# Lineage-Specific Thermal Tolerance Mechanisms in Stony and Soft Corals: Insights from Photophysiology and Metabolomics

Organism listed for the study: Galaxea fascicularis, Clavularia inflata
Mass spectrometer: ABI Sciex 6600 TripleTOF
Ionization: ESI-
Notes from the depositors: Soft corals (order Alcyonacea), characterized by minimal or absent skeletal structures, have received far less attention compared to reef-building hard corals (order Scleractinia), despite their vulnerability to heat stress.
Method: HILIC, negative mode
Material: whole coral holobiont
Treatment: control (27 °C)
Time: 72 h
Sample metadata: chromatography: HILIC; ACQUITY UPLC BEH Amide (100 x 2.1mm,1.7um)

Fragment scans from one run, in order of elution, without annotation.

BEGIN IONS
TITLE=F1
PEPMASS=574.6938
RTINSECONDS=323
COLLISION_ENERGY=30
156.9879 5
236.8592 13
280.8921 35
334.8896 19
374.7657 65
376.7915 84
378.7962 12
378.8752 20
432.7359 39
474.7265 46
474.7531 16
512.6867 100
END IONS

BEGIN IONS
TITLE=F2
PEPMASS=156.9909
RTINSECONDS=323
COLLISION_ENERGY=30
59.0151 100
END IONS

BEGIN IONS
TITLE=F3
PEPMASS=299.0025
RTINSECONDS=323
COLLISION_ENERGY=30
59.0141 100
60.9917 2
60.9961 6
98.9486 58
100.9738 5
102.9732 4
154.9043 12
157.0328 25
198.8952 13
201.0192 8
201.0312 23
223.0279 12
236.8600 71
END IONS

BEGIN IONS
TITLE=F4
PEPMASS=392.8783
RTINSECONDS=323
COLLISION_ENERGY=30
59.0138 100
156.9871 43
236.8646 50
236.8758 11
238.8563 17
238.8709 6
END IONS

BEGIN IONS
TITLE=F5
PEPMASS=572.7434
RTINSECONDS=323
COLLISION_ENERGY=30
141.0161 5
334.8216 16
374.7611 85
374.7840 85
376.7646 47
376.7819 13
376.7979 26
430.7414 100
448.7185 56
472.7473 76
END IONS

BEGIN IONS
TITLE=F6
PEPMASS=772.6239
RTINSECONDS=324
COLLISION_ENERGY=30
512.6874 96
514.6589 17
514.6760 100
514.8127 8
530.6812 8
586.6144 9
610.6620 27
610.7044 36
612.6682 32
648.6048 28
648.6298 28
666.6107 66
710.6467 73
END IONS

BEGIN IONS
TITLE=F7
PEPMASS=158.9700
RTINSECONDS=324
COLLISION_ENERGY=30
59.0150 100
60.9950 14
END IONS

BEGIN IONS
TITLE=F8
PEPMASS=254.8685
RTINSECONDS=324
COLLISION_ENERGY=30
59.0143 100
END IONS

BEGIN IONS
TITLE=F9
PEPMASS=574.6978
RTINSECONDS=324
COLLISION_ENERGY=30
114.9787 12
280.8888 43
280.8994 45
374.7743 88
376.7701 53
376.7971 33
378.7734 19
378.8798 55
432.7300 77
474.7174 31
476.7176 25
512.6531 19
512.6831 74
512.7030 100
END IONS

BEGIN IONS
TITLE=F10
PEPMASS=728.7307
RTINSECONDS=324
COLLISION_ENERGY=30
59.0140 3
116.9621 14
156.9861 22
432.8146 18
434.8329 28
488.7836 29
506.7461 100
530.7936 41
532.7780 31
586.7606 86
604.7145 33
END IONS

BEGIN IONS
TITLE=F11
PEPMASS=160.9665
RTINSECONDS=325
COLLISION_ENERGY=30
59.0147 16
60.9943 100
72.9710 10
END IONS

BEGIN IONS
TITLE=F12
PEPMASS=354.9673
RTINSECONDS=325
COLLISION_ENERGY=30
59.0145 100
60.9970 2
114.9793 10
156.9880 12
158.9627 10
159.0148 9
END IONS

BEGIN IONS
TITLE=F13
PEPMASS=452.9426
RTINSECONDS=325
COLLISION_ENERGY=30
59.0139 30
114.9783 6
156.9903 100
158.9585 5
158.9691 3
159.0167 9
256.9480 2
END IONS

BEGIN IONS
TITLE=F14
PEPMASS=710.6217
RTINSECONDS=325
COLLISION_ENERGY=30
410.8729 36
512.6934 100
514.7379 53
568.6388 14
612.6497 44
END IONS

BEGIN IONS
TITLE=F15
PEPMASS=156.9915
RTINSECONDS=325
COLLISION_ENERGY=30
59.0156 100
END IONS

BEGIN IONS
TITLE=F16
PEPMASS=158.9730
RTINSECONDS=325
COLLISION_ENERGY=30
59.0145 100
60.9933 14
END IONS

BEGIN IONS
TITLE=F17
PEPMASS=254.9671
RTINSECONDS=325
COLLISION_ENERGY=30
59.0144 100
END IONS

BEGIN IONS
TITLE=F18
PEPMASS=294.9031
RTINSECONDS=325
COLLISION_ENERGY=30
59.0142 100
132.9387 6
156.9888 3
238.8619 15
END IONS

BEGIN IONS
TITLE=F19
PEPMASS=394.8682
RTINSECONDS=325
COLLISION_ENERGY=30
59.0140 100
94.9794 2
100.9726 10
114.9765 7
156.9890 29
157.0021 10
198.8973 4
198.9478 6
252.8405 9
270.8549 5
296.8783 6
END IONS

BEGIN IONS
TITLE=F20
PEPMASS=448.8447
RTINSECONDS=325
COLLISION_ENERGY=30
59.0168 51
156.9896 100
END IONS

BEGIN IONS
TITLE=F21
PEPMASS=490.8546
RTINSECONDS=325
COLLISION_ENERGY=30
59.0141 66
156.9897 100
196.9192 3
217.0034 12
236.8580 17
238.8658 33
294.9008 39
336.8416 11
366.8419 11
END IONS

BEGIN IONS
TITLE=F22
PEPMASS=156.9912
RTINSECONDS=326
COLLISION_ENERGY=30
59.0153 100
END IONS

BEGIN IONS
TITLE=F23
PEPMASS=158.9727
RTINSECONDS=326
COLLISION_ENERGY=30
59.0145 100
60.9938 14
END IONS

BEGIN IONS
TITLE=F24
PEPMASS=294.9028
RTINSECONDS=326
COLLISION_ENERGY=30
59.0144 100
132.9338 3
170.8952 6
END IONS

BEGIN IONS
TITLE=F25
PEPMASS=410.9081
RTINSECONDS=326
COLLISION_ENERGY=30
59.0152 19
116.9534 27
117.0000 20
156.9861 39
214.9258 100
END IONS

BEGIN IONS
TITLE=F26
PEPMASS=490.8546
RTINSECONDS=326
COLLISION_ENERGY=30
59.0134 44
156.9897 100
236.8561 9
238.8592 11
294.8911 10
294.9056 27
336.8312 5
366.8433 12
END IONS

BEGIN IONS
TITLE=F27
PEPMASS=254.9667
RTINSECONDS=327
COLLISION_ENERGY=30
59.0145 100
END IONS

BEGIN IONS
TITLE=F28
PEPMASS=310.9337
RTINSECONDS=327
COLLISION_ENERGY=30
59.0138 100
END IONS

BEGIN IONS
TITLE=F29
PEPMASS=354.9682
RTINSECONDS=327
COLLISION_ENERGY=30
59.0139 100
60.9937 2
114.9790 14
156.9905 23
158.9604 6
159.0143 7
END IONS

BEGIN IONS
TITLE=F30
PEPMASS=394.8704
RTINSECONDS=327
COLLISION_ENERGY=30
59.0137 100
100.9721 3
114.9817 5
156.9895 31
158.9896 5
198.8983 6
198.9438 6
252.8356 7
252.8773 2
270.8439 6
270.8581 5
END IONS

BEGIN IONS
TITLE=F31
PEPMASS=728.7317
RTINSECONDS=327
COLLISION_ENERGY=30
114.9810 17
334.8382 18
336.8403 12
390.7963 13
390.8213 13
392.8713 25
432.8114 80
434.7992 27
434.8229 100
488.7778 92
488.7963 28
530.8047 66
532.8039 22
586.7469 62
END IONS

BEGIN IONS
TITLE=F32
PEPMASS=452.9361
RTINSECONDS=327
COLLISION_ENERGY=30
59.0141 35
114.9805 2
156.9905 100
158.9648 3
159.0127 6
256.9356 5
END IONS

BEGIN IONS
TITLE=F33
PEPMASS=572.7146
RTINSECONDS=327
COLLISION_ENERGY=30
236.8604 30
278.9274 10
320.8484 63
374.7702 100
374.7853 23
374.7974 11
376.7739 60
430.7405 98
430.7513 12
END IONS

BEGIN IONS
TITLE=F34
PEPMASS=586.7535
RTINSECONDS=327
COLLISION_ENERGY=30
114.9795 5
116.9589 7
156.9915 27
236.8669 40
328.8923 24
334.8409 100
390.7965 17
END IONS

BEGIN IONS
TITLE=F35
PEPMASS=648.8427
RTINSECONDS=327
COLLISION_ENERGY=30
59.0135 4
114.9803 5
156.9887 100
158.9669 3
254.9705 24
256.9360 13
294.8951 32
310.9331 10
310.9455 4
352.9265 4
352.9397 24
354.9111 16
392.8584 5
392.8787 69
END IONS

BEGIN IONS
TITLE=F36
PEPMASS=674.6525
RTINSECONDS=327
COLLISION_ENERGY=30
116.9592 6
156.9879 19
378.8626 11
380.8543 15
416.8324 29
434.8345 20
478.8235 13
512.6655 48
512.6892 65
512.7127 59
514.6826 100
514.7095 11
568.6501 27
616.1057 19
END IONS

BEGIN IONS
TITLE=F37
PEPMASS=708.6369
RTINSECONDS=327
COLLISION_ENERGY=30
414.8736 14
512.6613 26
512.6873 100
END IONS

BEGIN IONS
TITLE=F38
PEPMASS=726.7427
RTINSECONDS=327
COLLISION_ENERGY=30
59.0146 5
156.9923 4
334.8389 8
432.8087 100
530.7089 62
530.7800 35
602.7288 44
END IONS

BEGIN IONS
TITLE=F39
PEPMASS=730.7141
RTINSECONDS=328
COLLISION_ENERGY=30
156.9906 3
236.8463 13
338.9391 58
436.8354 66
472.7483 91
472.7867 7
490.7497 5
490.7832 35
544.6891 39
570.7269 100
END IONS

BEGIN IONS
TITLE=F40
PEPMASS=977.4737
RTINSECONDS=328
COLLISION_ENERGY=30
721.2393 15
739.2553 12
977.4788 100
END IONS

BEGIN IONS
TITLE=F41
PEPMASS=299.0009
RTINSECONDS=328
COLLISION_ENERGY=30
59.0150 82
60.9941 5
98.9482 68
154.9043 5
157.0338 23
201.0304 25
236.8645 100
END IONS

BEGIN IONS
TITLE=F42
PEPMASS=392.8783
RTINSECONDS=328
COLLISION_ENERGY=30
59.0144 100
156.9906 20
188.9090 2
230.9158 9
236.8607 4
238.8654 18
286.8754 7
END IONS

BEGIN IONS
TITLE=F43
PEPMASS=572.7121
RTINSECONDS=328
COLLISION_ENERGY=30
236.8571 28
238.8670 18
374.7589 25
374.7700 22
374.7908 37
376.7715 100
430.7450 37
472.7598 6
END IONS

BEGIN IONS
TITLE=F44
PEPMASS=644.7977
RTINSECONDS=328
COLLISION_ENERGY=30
116.9668 100
156.9877 77
350.8535 87
350.8714 72
414.7678 31
END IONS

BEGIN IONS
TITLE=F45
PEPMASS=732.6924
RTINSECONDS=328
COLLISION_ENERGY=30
338.9453 15
376.9278 12
394.8990 16
430.7423 13
430.7664 13
438.9097 17
472.7552 32
474.7457 65
510.7083 14
528.7150 100
528.7501 14
546.6891 39
570.7190 25
572.7277 40
END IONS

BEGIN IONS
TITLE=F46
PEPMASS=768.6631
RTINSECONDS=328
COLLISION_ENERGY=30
114.9773 4
430.7358 15
474.7558 20
528.7216 100
570.7341 9
572.7355 22
626.7059 19
644.6370 5
644.6674 9
END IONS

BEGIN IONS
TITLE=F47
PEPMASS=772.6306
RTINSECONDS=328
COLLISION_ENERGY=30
156.9858 25
478.8404 68
512.7004 45
514.6757 70
514.7079 100
532.8042 31
568.6412 74
568.6751 42
610.6654 49
612.6475 55
612.6899 55
648.6069 45
648.6355 45
666.6259 91
END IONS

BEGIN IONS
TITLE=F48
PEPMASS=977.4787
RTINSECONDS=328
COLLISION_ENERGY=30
721.2223 7
721.2562 1
977.4824 100
END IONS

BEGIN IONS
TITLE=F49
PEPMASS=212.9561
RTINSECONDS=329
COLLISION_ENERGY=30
59.0146 100
END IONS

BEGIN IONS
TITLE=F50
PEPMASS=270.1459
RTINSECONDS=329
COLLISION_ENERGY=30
58.8322 3
59.0151 100
123.0556 8
151.0514 6
END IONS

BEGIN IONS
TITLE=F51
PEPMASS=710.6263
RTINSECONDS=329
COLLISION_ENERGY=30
512.6855 100
514.6722 17
514.7076 19
568.6485 48
568.6761 13
612.6156 5
END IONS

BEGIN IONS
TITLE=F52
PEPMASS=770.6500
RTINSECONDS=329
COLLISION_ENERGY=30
474.7486 23
512.6864 100
610.6645 57
END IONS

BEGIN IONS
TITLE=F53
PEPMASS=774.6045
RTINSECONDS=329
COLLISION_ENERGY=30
512.6694 23
512.7044 8
516.6807 8
650.5809 96
650.6235 100
668.6392 71
END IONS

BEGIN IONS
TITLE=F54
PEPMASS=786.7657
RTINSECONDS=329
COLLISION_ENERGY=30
392.8739 16
392.8898 12
394.8783 12
448.8448 13
490.8553 100
492.8661 14
546.8102 36
546.8310 36
END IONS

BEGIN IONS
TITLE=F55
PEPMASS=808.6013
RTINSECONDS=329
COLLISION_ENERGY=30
512.6885 100
612.6607 47
648.6180 64
666.5969 49
END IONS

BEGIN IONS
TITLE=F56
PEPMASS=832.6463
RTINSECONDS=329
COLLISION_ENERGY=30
156.9913 27
474.7439 16
512.6799 53
610.6446 9
610.6650 93
610.6906 31
628.6663 27
628.7110 27
646.6431 45
708.6287 100
END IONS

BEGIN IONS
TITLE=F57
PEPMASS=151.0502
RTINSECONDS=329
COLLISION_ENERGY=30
76.9706 100
END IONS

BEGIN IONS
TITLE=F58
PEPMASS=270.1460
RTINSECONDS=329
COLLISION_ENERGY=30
59.0150 100
END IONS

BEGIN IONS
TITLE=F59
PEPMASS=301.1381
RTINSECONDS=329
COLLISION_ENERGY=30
59.0129 25
98.9503 16
100.9491 5
123.0976 15
157.0311 10
238.8588 100
END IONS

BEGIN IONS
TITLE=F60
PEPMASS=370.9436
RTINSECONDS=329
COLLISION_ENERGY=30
59.0149 20
131.0019 4
174.9940 100
END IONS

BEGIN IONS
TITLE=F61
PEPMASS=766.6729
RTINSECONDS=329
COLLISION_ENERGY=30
160.9459 100
472.7448 43
544.6930 46
END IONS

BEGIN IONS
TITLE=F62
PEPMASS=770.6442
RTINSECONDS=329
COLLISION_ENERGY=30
476.8437 23
512.6707 24
512.6960 100
530.7141 48
530.7415 12
610.6426 16
610.6752 96
END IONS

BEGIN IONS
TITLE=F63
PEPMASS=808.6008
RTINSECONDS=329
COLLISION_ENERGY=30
512.6813 32
512.7092 22
586.6354 12
612.6257 71
684.5941 38
684.6198 100
END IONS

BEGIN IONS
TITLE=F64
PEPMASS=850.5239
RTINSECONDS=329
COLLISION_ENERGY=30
654.6109 52
684.7501 53
788.5295 100
END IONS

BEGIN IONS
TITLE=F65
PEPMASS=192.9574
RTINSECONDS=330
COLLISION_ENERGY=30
76.9700 100
94.9786 78
END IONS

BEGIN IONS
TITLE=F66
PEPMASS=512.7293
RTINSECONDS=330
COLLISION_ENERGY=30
59.0199 3
174.9922 13
216.9962 15
236.8621 55
374.7690 100
END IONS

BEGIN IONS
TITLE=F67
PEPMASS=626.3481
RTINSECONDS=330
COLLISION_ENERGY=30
374.7582 12
413.1961 3
430.7126 4
430.7402 9
472.7507 11
493.3037 4
511.3154 18
511.3354 6
608.3472 6
626.3541 100
END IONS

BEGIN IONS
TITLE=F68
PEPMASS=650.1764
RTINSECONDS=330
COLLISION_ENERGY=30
61.9895 51
350.8694 8
392.8618 25
392.8759 25
490.7435 9
512.6888 100
512.7043 14
512.7280 48
END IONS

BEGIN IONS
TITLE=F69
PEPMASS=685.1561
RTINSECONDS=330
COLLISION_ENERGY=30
328.8974 3
587.1840 100
625.1146 2
625.1379 10
END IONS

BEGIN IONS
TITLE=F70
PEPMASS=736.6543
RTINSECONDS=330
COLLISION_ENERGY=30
416.8339 15
512.6923 100
514.6552 40
514.6866 92
514.7159 23
532.7103 17
568.6158 18
568.6532 96
568.6776 21
598.6429 19
612.6398 19
612.6653 37
612.6848 19
630.6827 19
END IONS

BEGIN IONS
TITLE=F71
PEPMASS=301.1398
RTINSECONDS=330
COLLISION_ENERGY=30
59.0134 100
98.9482 22
100.9447 28
123.0991 14
159.0173 5
201.0296 12
238.8565 80
END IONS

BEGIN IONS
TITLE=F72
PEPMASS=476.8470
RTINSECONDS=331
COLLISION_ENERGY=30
141.0229 9
182.9194 100
236.8593 23
236.9157 80
238.8786 23
280.8901 74
376.7687 86
376.7889 43
END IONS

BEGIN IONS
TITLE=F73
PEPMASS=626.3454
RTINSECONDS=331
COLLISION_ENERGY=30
511.3143 35
626.3436 100
END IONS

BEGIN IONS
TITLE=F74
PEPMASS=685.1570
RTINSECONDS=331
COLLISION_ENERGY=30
587.1844 100
625.1479 3
END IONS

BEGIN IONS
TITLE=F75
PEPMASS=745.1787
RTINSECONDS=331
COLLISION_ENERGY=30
585.3121 6
587.1494 4
587.1758 100
625.1356 15
685.1465 9
685.1832 3
727.3753 5
END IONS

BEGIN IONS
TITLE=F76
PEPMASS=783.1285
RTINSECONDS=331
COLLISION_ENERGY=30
587.1570 24
587.1862 100
625.1409 19
685.1703 20
END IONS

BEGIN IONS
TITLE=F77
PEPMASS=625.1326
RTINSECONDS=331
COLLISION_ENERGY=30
113.0237 2
281.0046 5
299.0128 7
361.0415 6
475.0659 13
493.0785 2
587.1766 7
589.1896 5
625.1360 100
END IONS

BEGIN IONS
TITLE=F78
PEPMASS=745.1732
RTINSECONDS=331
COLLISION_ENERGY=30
156.9919 2
587.1804 100
625.1309 3
685.1602 4
END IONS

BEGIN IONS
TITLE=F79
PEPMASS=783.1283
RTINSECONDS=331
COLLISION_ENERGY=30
323.1134 7
587.1788 100
587.2088 8
625.1119 4
END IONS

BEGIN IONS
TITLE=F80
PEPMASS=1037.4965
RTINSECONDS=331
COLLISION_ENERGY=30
721.2195 9
977.4761 100
977.5233 7
END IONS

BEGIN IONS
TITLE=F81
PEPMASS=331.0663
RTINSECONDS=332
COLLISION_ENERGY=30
59.0166 28
134.9621 9
183.0107 100
331.0646 67
END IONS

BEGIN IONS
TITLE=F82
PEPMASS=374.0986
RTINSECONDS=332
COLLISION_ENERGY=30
182.0368 100
200.0542 23
214.0718 72
342.0778 76
END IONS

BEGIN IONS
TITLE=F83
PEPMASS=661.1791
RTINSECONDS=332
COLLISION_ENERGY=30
72.9926 100
430.7272 87
END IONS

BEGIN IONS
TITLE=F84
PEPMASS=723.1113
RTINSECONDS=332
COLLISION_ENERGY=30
135.0284 57
449.0734 8
625.1393 100
625.1891 15
END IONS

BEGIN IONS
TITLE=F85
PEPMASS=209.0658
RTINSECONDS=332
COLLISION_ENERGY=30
59.0134 100
END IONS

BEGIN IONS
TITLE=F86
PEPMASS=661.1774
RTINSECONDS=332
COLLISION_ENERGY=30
72.9941 100
END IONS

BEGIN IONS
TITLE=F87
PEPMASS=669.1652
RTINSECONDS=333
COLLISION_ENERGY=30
587.1732 5
609.1254 2
609.1376 3
609.1537 25
609.1863 2
625.1347 100
END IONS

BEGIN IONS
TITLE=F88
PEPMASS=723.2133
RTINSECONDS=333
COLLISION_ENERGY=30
60.9924 4
135.0298 100
625.1108 55
625.1378 91
END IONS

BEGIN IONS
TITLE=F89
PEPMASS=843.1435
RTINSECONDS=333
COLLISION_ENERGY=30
587.1837 100
685.1761 12
723.1193 12
END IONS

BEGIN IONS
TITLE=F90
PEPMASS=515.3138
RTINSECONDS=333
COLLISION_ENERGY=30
256.9353 6
471.2819 8
485.3132 22
515.3210 100
END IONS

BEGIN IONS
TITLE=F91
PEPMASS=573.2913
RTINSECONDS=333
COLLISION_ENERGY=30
167.0741 6
167.0831 3
380.1679 9
397.2054 37
441.2379 10
485.3068 5
494.2353 5
529.3239 21
538.2471 8
555.2612 100
555.2988 16
573.2857 96
END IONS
